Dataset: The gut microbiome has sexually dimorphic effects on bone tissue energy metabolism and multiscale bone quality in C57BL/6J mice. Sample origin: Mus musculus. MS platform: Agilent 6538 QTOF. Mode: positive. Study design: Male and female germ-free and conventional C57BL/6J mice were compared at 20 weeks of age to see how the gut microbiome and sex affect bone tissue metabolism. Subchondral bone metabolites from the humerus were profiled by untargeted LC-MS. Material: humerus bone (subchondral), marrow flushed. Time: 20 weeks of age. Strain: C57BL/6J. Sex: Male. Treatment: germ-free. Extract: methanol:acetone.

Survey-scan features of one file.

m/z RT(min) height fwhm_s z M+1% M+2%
138.961 21.17 1.2e3 18 - - -
105.940 21.19 1.8e3 52 - - -
110.945 21.26 2.1e3 10 - - -
425.210 21.26 1.6e3 30 - - -
124.036 21.26 1.2e3 7 - - -
1559.908 21.26 9.9e2 46 - - -
248.893 21.28 1.6e3 19 - - -
305.239 21.28 1.4e3 41 - - -
277.210 21.28 1.3e3 16 - - -
220.932 21.30 1.2e3 16 - - -
441.287 21.30 1.1e3 14 - - -
239.158 21.30 1.1e3 29 - - -
285.276 21.33 3.4e3 25 - - -
125.984 21.35 1.8e3 12 - - -
321.236 21.35 1.2e3 10 - - -
239.234 21.35 1.2e3 34 - - -
247.124 21.35 1.1e3 14 - - -
141.957 21.37 2.0e3 10 - - -
132.063 21.39 1.9e3 83 - - -
257.242 21.42 4.6e3 94 - - -
150.123 21.42 1.7e3 33 - - -
231.900 21.44 1.1e3 11 - - -
120.968 21.46 1.7e3 10 - - -
441.294 21.46 8.7e2 14 - - -
233.109 21.46 7.9e2 11 - - -
109.099 21.48 1.3e3 20 - - -
114.955 21.51 1.5e3 25 - - -
288.918 21.51 1.0e3 7 - - -
134.891 21.51 9.3e2 11 - - -
144.062 21.53 1.3e3 16 - - -
217.103 21.55 5.5e3 172 - - -
100.074 21.55 1.8e3 42 - - -
267.153 21.55 9.5e2 11 - - -
166.128 21.57 7.1e2 11 - - -
437.190 21.62 1.8e3 8 - - -
328.860 21.62 1.2e3 23 - - -
108.961 21.62 1.1e3 11 - - -
289.155 21.62 1.1e3 12 - - -
356.873 21.62 8.2e2 10 - - -
221.874 21.62 7.9e2 16 - - -
156.887 21.62 6.9e2 5 - - -
381.291 21.64 1.6e3 68 - - -
414.832 21.64 6.2e2 12 - - -
126.961 21.69 1.8e3 29 - - -
100.956 21.73 6.3e3 20 - - -
132.099 21.76 1.5e3 11 - - -
161.101 21.76 1.2e3 5 - - -
262.129 21.76 9.5e2 33 - - -
173.076 21.78 1.6e3 8 - - -
166.128 21.80 2.7e3 10 - - -
111.940 21.80 1.4e3 8 - - -
269.129 21.80 9.8e2 11 - - -
131.959 21.82 1.3e3 11 - - -
175.118 21.87 1.5e3 19 - - -
217.097 21.92 5.5e3 15 - - -
114.088 21.94 1.2e3 37 - - -
249.904 21.96 2.1e3 25 - - -
297.164 21.96 1.9e3 42 - - -
200.950 21.96 1.8e3 16 - - -
310.855 21.98 2.7e3 19 - - -
283.833 21.98 2.0e3 18 - - -
419.855 21.98 1.4e3 14 - - -
308.859 22.01 3.2e3 14 - - -
536.769 22.01 1.9e3 15 - - -
766.675 22.01 1.3e3 12 - - -
596.724 22.01 1.0e3 11 - - -
851.653 22.01 1.0e3 5 - - -
165.922 22.03 3.8e3 25 - - -
420.853 22.03 2.8e3 18 - - -
478.807 22.03 2.4e3 18 - - -
447.872 22.03 2.1e3 12 - - -
123.054 22.03 1.6e3 22 - - -
226.173 22.03 1.3e3 49 - - -
766.685 22.03 9.8e2 15 - - -
334.879 22.05 2.3e3 22 - - -
705.573 22.05 2.0e3 27 - - -
623.742 22.05 1.7e3 10 - - -
621.746 22.05 1.6e3 14 - - -
256.261 22.05 1.2e3 12 - - -
335.872 22.07 5.2e3 7 - - -
563.787 22.07 2.9e3 12 - - -
362.897 22.07 2.8e3 14 - - -
505.829 22.07 2.6e3 15 - - -
142.945 22.07 2.2e3 33 - - -
648.769 22.07 2.0e3 11 - - -
480.811 22.07 1.9e3 7 - - -
133.072 22.07 1.9e3 7 - - -
252.898 22.07 1.8e3 15 - - -
250.900 22.10 4.6e3 16 - - -
172.089 22.10 2.4e3 26 - - -
281.839 22.10 2.2e3 19 - - -
395.830 22.10 1.9e3 16 - - -
368.811 22.10 1.2e3 16 - - -
277.917 22.12 3.7e3 20 - - -
362.890 22.12 2.8e3 10 - - -
223.878 22.12 2.6e3 22 - - -
393.833 22.12 2.6e3 18 - - -
260.925 22.12 2.0e3 20 - - -
354.840 22.12 1.7e3 12 - - -
225.875 22.12 1.6e3 11 - - -
173.076 22.12 1.6e3 23 - - -
100.074 22.12 1.5e3 19 - - -
192.941 22.14 5.4e3 16 - - -
158.070 22.14 2.5e3 25 - - -
269.865 22.14 1.6e3 11 - - -
124.485 22.17 2.8e3 20 - - -
158.066 22.17 2.4e3 25 - - -
124.598 22.17 2.2e3 14 - - -
215.139 22.17 1.6e3 18 - - -
386.873 22.17 1.2e3 14 - - -
124.431 22.19 3.3e3 12 - - -
124.466 22.21 3.1e3 8 - - -
174.143 22.23 5.4e3 33 - - -
151.121 22.23 3.0e3 25 - - -
124.586 22.23 2.2e3 12 - - -
215.083 22.23 2.0e3 25 - - -
355.279 22.23 2.0e3 18 - - -
460.262 22.23 1.6e3 14 - - -
110.056 22.23 1.5e3 37 - - -
438.187 22.26 4.0e3 8 - - -
161.101 22.26 3.4e3 16 - - -
175.952 22.26 2.7e3 30 - - -
233.906 22.26 2.7e3 23 - - -
338.337 22.26 1.9e3 25 - - -
215.119 22.30 3.3e3 38 - - -
208.886 22.32 2.1e3 19 - - -
231.058 22.32 1.8e3 25 - - -
245.095 22.35 4.0e3 86 - - -
289.155 22.35 3.3e3 78 - - -
206.890 22.35 3.0e3 38 - - -
213.139 22.35 1.8e3 14 - - -
349.176 22.37 2.5e3 29 - - -
107.070 22.37 2.4e3 15 - - -
369.880 22.37 2.2e3 8 - - -
245.127 22.37 2.1e3 20 - - -
641.833 22.37 2.0e3 8 - - -
437.867 22.39 3.0e3 31 - - -
282.277 22.39 2.3e3 8 - - -
389.243 22.39 2.2e3 49 - - -
453.164 22.41 2.3e3 12 - - -
522.586 22.41 2.2e3 30 - - -
332.325 22.44 2.6e3 12 - - -
259.114 22.44 2.3e3 23 - - -
522.594 22.44 2.3e3 14 - - -
331.204 22.46 2.5e3 46 - - -
161.106 22.46 2.1e3 8 - - -
252.871 22.48 2.6e3 27 - - -
146.978 22.48 2.2e3 14 - - -
217.077 22.48 2.1e3 11 - - -
161.013 22.48 1.6e3 18 - - -
550.620 22.51 5.0e3 61 1 41 -
124.183 22.51 4.1e3 18 - - -
447.901 22.51 3.6e3 23 - - -
311.923 22.51 2.2e3 34 - - -
573.840 22.53 2.6e3 27 - - -
226.210 22.53 1.8e3 10 - - -
162.996 22.55 2.9e3 10 - - -
133.956 22.55 2.6e3 16 - - -
268.257 22.55 2.0e3 11 - - -
447.894 22.60 3.7e3 11 - - -
368.417 22.60 2.7e3 11 - - -
625.863 22.60 2.4e3 25 - - -
295.147 22.62 2.9e3 71 - - -
285.329 22.66 5.4e3 35 - - -
379.913 22.66 2.9e3 40 - - -
215.139 22.66 2.5e3 22 - - -
546.823 22.66 2.4e3 19 - - -
855.819 22.66 2.2e3 16 - - -
705.573 22.66 1.9e3 12 - - -
709.819 22.69 3.1e3 50 - - -
557.874 22.69 2.5e3 26 - - -
135.102 22.71 3.1e3 27 - - -
175.030 22.71 2.7e3 37 - - -
259.108 22.71 2.6e3 16 - - -
845.789 22.73 2.4e3 40 - - -
295.087 22.73 2.2e3 33 - - -
708.800 22.73 2.1e3 12 - - -
954.746 22.73 1.9e3 5 - - -
447.901 22.76 3.7e3 18 - - -
641.825 22.76 2.6e3 12 - - -
478.838 22.76 2.5e3 22 - - -
777.808 22.78 2.5e3 22 - - -
641.833 22.78 2.3e3 26 - - -
410.854 22.80 2.4e3 19 - - -
124.253 22.80 2.1e3 11 - - -
122.160 22.82 4.2e3 33 - - -
515.882 22.82 3.2e3 60 - - -
625.854 22.82 3.0e3 30 - - -
651.855 22.82 2.9e3 44 - - -
777.799 22.82 2.4e3 31 - - -
991.790 22.85 1.8e3 8 - - -
104.104 22.87 5.6e3 41 - - -
693.843 22.87 2.8e3 44 - - -
761.829 22.87 2.6e3 16 - - -
447.894 22.91 4.1e3 20 - - -
583.873 22.91 3.4e3 48 - - -
913.778 22.91 2.5e3 31 - - -
922.801 22.94 2.3e3 18 - - -
598.842 22.96 4.8e3 91 - - -
682.803 22.96 2.8e3 16 - - -
